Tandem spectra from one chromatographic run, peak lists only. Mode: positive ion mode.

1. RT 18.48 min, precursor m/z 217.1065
54.9863	119
98.9771	999
112.9226	30
157.0160	149
158.0089	70
175.9888	111
217.1055	288

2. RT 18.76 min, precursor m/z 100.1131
53.0404	37
55.0576	798
58.0651	29
59.0522	18
59.0659	93
59.0761	18
83.0876	618
100.1151	999

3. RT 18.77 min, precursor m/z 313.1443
91.0545	765
121.0247	37
149.0223	999
186.8885	23
205.0872	565
252.9750	108
270.9142	28

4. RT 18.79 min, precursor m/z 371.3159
59.0639	868
101.0640	34
222.9805	100
266.9679	55
371.3114	999

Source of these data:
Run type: pooled QC
Method: positive ion mode
Study: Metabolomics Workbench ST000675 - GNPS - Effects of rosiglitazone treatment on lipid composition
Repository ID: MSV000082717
